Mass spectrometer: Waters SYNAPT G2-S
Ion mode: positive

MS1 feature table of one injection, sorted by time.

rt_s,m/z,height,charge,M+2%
153,336.225,1.6e2,-,-
153,173.000,1.6e2,-,-
155,211.940,1.5e3,-,-
155,142.965,5.5e2,-,-
155,281.099,4.6e2,-,-
155,260.888,3.7e2,-,-
155,183.923,2.4e2,-,-
155,236.834,2.2e2,-,-
157,198.001,5.3e2,-,-
157,270.887,3.6e2,-,-
157,274.907,2.6e2,-,-
157,170.914,2.1e2,-,-
157,382.838,2.0e2,-,-
157,203.051,2.0e2,-,-
157,236.881,2.0e2,-,-
157,337.829,1.4e2,-,-
159,140.992,2.9e2,-,-
159,185.900,2.2e2,-,-
159,95.974,2.1e2,-,-
159,258.852,2.0e2,-,-
159,171.979,1.6e2,-,-
159,210.112,1.2e2,-,-
161,195.929,3.6e2,-,-
161,259.853,2.9e2,-,-
161,258.899,2.6e2,-,-
161,183.093,2.1e2,-,-
161,131.082,2.0e2,-,-
161,244.886,1.9e2,-,-
161,269.877,1.8e2,-,-
164,192.941,4.8e2,-,-
164,277.861,3.8e2,-,-
164,311.855,3.1e2,-,-
164,136.034,2.3e2,-,-
164,135.044,2.1e2,-,-
164,121.040,1.9e2,-,-
164,253.854,1.8e2,-,-
164,295.897,1.7e2,-,-
166,142.960,4.1e2,-,-
166,248.866,2.9e2,-,-
166,224.126,2.4e2,-,-
166,190.941,2.3e2,-,-
166,140.997,1.7e2,-,-
166,297.875,1.7e2,-,-
166,119.084,1.5e2,-,-
166,112.053,1.4e2,-,-
168,126.971,3.6e2,-,-
168,256.890,3.4e2,-,-
168,193.131,2.8e2,-,-
168,352.193,2.6e2,-,-
168,181.980,2.6e2,-,-
168,257.853,1.8e2,-,-
168,408.788,1.7e2,-,-
168,318.047,1.5e2,-,-
170,114.969,4.8e2,-,-
170,154.932,2.9e2,-,-
170,132.102,2.7e2,-,-
170,132.967,1.9e2,-,-
170,114.957,1.8e2,-,-
170,285.848,1.7e2,-,-
170,293.107,1.6e2,-,-
170,299.918,1.6e2,-,-
172,181.929,2.9e2,-,-
172,391.286,2.6e2,-,-
172,290.885,2.4e2,-,-
172,210.951,1.9e2,-,-
172,170.963,1.9e2,-,-
172,301.860,1.9e2,-,-
172,318.789,1.9e2,-,-
172,295.872,1.7e2,-,-
172,135.970,1.5e2,-,-
172,266.910,1.5e2,-,-
174,219.935,6.0e2,-,-
174,282.885,4.7e2,-,-
174,143.959,3.0e2,-,-
174,160.972,2.8e2,-,-
174,336.867,2.7e2,-,-
174,193.907,2.4e2,-,-
174,160.916,2.2e2,-,-
174,269.919,1.8e2,-,-
174,190.947,1.7e2,-,-
174,188.924,1.7e2,-,-
174,298.833,1.6e2,-,-
174,111.092,1.6e2,-,-
176,193.930,2.7e3,-,-
176,120.011,3.4e2,-,-
176,106.979,3.1e2,-,-
176,240.887,2.9e2,-,-
176,185.114,2.5e2,-,-
176,131.084,2.2e2,-,-
176,176.014,1.9e2,-,-
176,286.920,1.6e2,-,-
176,334.827,1.6e2,-,-
178,201.865,3.1e2,-,-
178,293.853,2.8e2,-,-
178,256.852,2.1e2,-,-
178,191.143,2.1e2,-,-
178,102.948,1.6e2,-,-
181,209.981,5.4e2,-,-
181,284.892,3.6e2,-,-
181,263.865,2.8e2,-,-
181,287.849,2.2e2,-,-
181,236.001,1.5e2,-,-
183,375.213,5.2e2,-,-
183,140.962,3.6e2,-,-
183,114.091,2.9e2,-,-
183,295.839,2.3e2,-,-
183,214.918,2.0e2,-,-
183,183.920,1.7e2,-,-
183,331.917,1.4e2,-,-
185,264.872,6.4e2,-,-
185,132.959,2.8e2,-,-
185,281.052,2.4e2,-,-
185,129.954,2.2e2,-,-
185,391.283,2.1e2,-,-
185,299.294,2.0e2,-,-
185,318.052,1.4e2,-,-
185,267.951,1.4e2,-,-
187,295.892,3.5e2,-,-
187,139.050,3.2e2,-,-
187,267.900,2.8e2,-,-
187,393.218,2.3e2,-,-
187,271.262,2.1e2,-,-
187,281.899,1.9e2,-,-
187,71.929,1.7e2,-,-
187,257.901,1.4e2,-,-
189,111.023,2.8e2,-,-
189,195.968,2.5e2,-,-
189,174.932,2.2e2,-,-
189,285.878,2.0e2,-,-
189,299.903,1.7e2,-,-
189,278.898,1.5e2,-,-
192,275.886,4.6e2,-,-
192,119.089,3.7e2,-,-
192,190.953,3.2e2,-,-
192,239.889,2.9e2,-,-
192,184.924,1.8e2,-,-
192,376.219,1.7e2,-,-
192,175.919,1.6e2,-,-
194,317.210,8.6e2,-,-
194,200.200,3.1e2,-,-
194,181.989,2.4e2,-,-
194,191.932,1.9e2,-,-
194,121.065,1.2e2,-,-
196,190.935,4.3e2,-,-
196,185.894,3.0e2,-,-
196,177.979,2.9e2,-,-
196,334.865,2.8e2,-,-
196,170.976,2.6e2,-,-
196,209.929,2.4e2,-,-
196,318.792,2.3e2,-,-
196,183.095,2.2e2,-,-
196,114.948,2.1e2,-,-
196,95.974,2.0e2,-,-
196,161.969,1.8e2,-,-
196,141.072,1.6e2,-,-
198,125.963,5.1e2,-,-
198,183.912,3.9e2,-,-
198,242.888,3.4e2,-,-
198,179.126,3.1e2,-,-
198,177.948,3.0e2,-,-
198,313.847,2.5e2,-,-
198,143.980,2.4e2,-,-
198,247.863,1.4e2,-,-
200,213.969,3.0e2,-,-
200,222.112,2.7e2,-,-
200,161.132,2.3e2,-,-
200,260.888,2.3e2,-,-
200,238.897,2.3e2,-,-
200,214.894,2.2e2,-,-
200,165.983,2.2e2,-,-
200,407.148,2.1e2,-,-
200,277.899,2.1e2,-,-
200,185.116,2.1e2,-,-
200,250.954,2.1e2,-,-
200,172.152,1.7e2,-,-
200,247.895,1.7e2,-,-
202,335.220,6.4e2,-,-
202,185.923,3.5e2,-,-
202,414.269,3.0e2,-,-
202,324.861,2.3e2,-,-
202,140.991,1.8e2,-,-
202,244.936,1.4e2,-,-
205,126.971,4.0e2,-,-
205,195.929,3.0e2,-,-
205,219.949,2.4e2,-,-
205,205.930,1.9e2,-,-
205,129.952,1.8e2,-,-
207,142.962,4.9e2,-,-
207,233.097,2.9e2,-,-
207,176.971,2.5e2,-,-
207,237.935,2.3e2,-,-
207,141.935,2.3e2,-,-
207,257.968,1.9e2,-,-
207,210.111,1.9e2,-,-
207,138.986,1.9e2,-,-
207,224.949,1.6e2,-,-
209,181.980,3.3e2,-,-
209,258.152,2.6e2,-,-
209,194.929,2.1e2,-,-
209,226.923,2.0e2,-,-
209,294.860,1.6e2,-,-
209,188.003,1.6e2,-,-
211,199.992,4.1e2,-,-
211,136.922,3.5e2,-,-
211,150.014,2.8e2,-,-
211,272.875,2.7e2,-,-
211,158.972,2.1e2,-,-
211,215.902,1.9e2,-,-
211,117.935,1.6e2,-,-
211,175.132,1.4e2,-,-
211,112.052,1.3e2,-,-
213,142.967,4.3e2,-,-
213,174.973,3.6e2,-,-
213,217.957,3.4e2,-,-
213,198.939,2.7e2,-,-
213,274.902,2.5e2,-,-
213,111.092,1.7e2,-,-
213,235.167,1.6e2,-,-
213,124.956,1.6e2,-,-
215,234.937,2.9e2,-,-
215,120.965,2.8e2,-,-
215,186.965,2.7e2,-,-
215,168.013,2.6e2,-,-
215,237.908,2.6e2,-,-
215,242.880,2.4e2,-,-
217,234.947,4.0e2,-,-
217,293.846,3.7e2,-,-
217,130.065,2.9e2,-,-
217,142.959,2.8e2,-,-
217,190.930,2.6e2,-,-
217,202.895,2.3e2,-,-
217,130.977,2.3e2,-,-
217,210.946,2.1e2,-,-
217,136.035,1.9e2,-,-
217,183.913,1.6e2,-,-
217,90.903,1.5e2,-,-
219,139.982,1.1e3,-,-
219,201.941,2.6e2,-,-
219,201.865,2.4e2,-,-
219,170.990,2.2e2,-,-
219,293.107,2.0e2,-,-
219,314.852,1.7e2,-,-
219,290.074,1.4e2,-,-
221,224.128,3.6e2,-,-
221,103.956,2.2e2,-,-
221,132.102,2.0e2,-,-
221,156.962,1.5e2,-,-
221,318.052,1.3e2,-,-
221,236.834,1.2e2,-,-
223,218.107,6.6e2,-,-
223,154.968,3.3e2,-,-
223,215.088,2.3e2,-,-
223,201.887,2.2e2,-,-
223,232.943,2.2e2,-,-
223,115.980,2.0e2,-,-
223,102.970,1.8e2,-,-
226,162.100,3.3e2,-,-
226,193.920,2.8e2,-,-
226,71.929,2.1e2,-,-
226,277.901,1.4e2,-,-
226,141.970,1.3e2,-,-
228,231.899,4.1e2,-,-
228,259.855,3.2e2,-,-
228,336.866,3.2e2,-,-
228,111.024,2.6e2,-,-
228,203.905,2.5e2,-,-
228,192.948,2.4e2,-,-
228,155.993,2.3e2,-,-
228,128.985,2.3e2,-,-
228,186.956,2.0e2,-,-
228,138.986,1.8e2,-,-
230,209.950,7.1e2,-,-
230,156.975,5.9e2,-,-
230,183.095,3.7e2,-,-
230,241.889,3.5e2,-,-
230,256.892,2.1e2,-,-
230,125.972,1.8e2,-,-
230,296.841,1.7e2,-,-
230,240.970,1.7e2,-,-
230,121.040,1.5e2,-,-
230,173.001,1.3e2,-,-
232,185.117,3.3e2,-,-
232,234.950,3.0e2,-,-
232,132.004,3.0e2,-,-
232,334.834,3.0e2,-,-
232,181.978,2.5e2,-,-
232,191.141,2.3e2,-,-
232,299.906,2.1e2,-,-
232,254.868,1.7e2,-,-
234,277.125,5.1e2,-,-
234,233.078,3.2e2,-,-
234,189.962,2.4e2,-,-
234,313.850,2.0e2,-,-
234,188.924,1.8e2,-,-
236,154.941,3.7e2,-,-
236,189.000,3.6e2,-,-
236,179.126,3.0e2,-,-
236,190.964,2.6e2,-,-
236,352.196,2.1e2,-,-
236,235.870,1.9e2,-,-
236,206.933,1.3e2,-,-
238,218.867,5.3e2,-,-
238,172.957,3.6e2,-,-
238,284.893,2.9e2,-,-
238,247.891,2.9e2,-,-
238,277.863,2.7e2,-,-
238,114.958,2.7e2,-,-
238,102.948,2.1e2,-,-
238,188.988,2.0e2,-,-
238,281.915,1.6e2,-,-
238,305.898,1.5e2,-,-
240,184.969,7.5e2,-,-
240,134.039,5.2e2,-,-
240,250.119,5.1e2,-,-
240,158.973,3.0e2,-,-
240,140.962,2.9e2,-,-
240,195.930,2.6e2,-,-
240,227.962,2.3e2,-,-
240,260.891,2.1e2,-,-
242,142.965,5.0e2,-,-
242,275.891,4.4e2,-,-
242,172.978,3.6e2,-,-
242,287.886,3.5e2,-,-
242,299.293,2.9e2,-,-
242,186.924,2.0e2,-,-
242,181.073,2.0e2,-,-
242,120.081,1.8e2,-,-
242,187.095,1.7e2,-,-
245,313.906,3.5e2,-,-
245,193.920,3.2e2,-,-
245,177.957,3.1e2,-,-
245,290.889,2.9e2,-,-
245,194.932,2.8e2,-,-
245,236.001,2.7e2,-,-
245,208.912,2.6e2,-,-
245,201.936,2.5e2,-,-
245,271.263,1.8e2,-,-
245,291.867,1.6e2,-,-
247,138.972,2.5e2,-,-
247,223.906,2.5e2,-,-
247,128.971,2.5e2,-,-
247,186.967,2.4e2,-,-
247,202.895,2.2e2,-,-
247,160.917,2.1e2,-,-
247,280.865,1.8e2,-,-
249,126.969,3.7e2,-,-
249,239.148,3.7e2,-,-
249,187.924,3.6e2,-,-
249,197.890,3.1e2,-,-
249,309.202,2.2e2,-,-
249,210.930,1.4e2,-,-
251,277.104,8.8e2,-,-
251,172.954,4.3e2,-,-
251,194.006,3.1e2,-,-
251,256.263,2.5e2,-,-
251,173.001,2.4e2,-,-
251,143.959,2.1e2,-,-
251,311.853,1.9e2,-,-
251,254.889,1.9e2,-,-
251,90.903,1.7e2,-,-
253,157.084,9.3e2,-,-
253,153.998,5.4e2,-,-
253,284.208,2.1e2,-,-
253,199.928,2.0e2,-,-
253,117.934,1.9e2,-,-
255,228.231,4.7e2,-,-
255,176.972,3.3e2,-,-
255,334.871,3.2e2,-,-
255,183.924,3.0e2,-,-
255,282.883,2.0e2,-,-
255,336.223,1.5e2,-,-
257,276.896,1.1e3,-,-
257,321.151,8.1e2,-,-
257,217.989,5.4e2,-,-
257,169.990,2.4e2,-,-
257,170.977,2.2e2,-,-
257,297.083,2.0e2,-,-
257,380.224,1.8e2,-,-
257,208.131,1.6e2,-,-
259,185.926,3.4e2,-,-
259,240.889,2.9e2,-,-
259,132.966,2.1e2,-,-
259,138.986,2.1e2,-,-
261,209.981,5.8e2,-,-
261,249.938,3.3e2,-,-
261,286.921,2.7e2,-,-
261,144.081,2.7e2,-,-
261,352.193,2.3e2,-,-
261,125.973,1.9e2,-,-
261,193.907,1.9e2,-,-
261,318.214,1.7e2,-,-
261,218.926,1.5e2,-,-
264,140.983,2.8e2,-,-
264,219.948,2.5e2,-,-
264,247.888,2.3e2,-,-
264,181.925,2.3e2,-,-
264,318.053,2.2e2,-,-
264,282.218,2.1e2,-,-
264,341.843,2.0e2,-,-
264,190.942,1.9e2,-,-
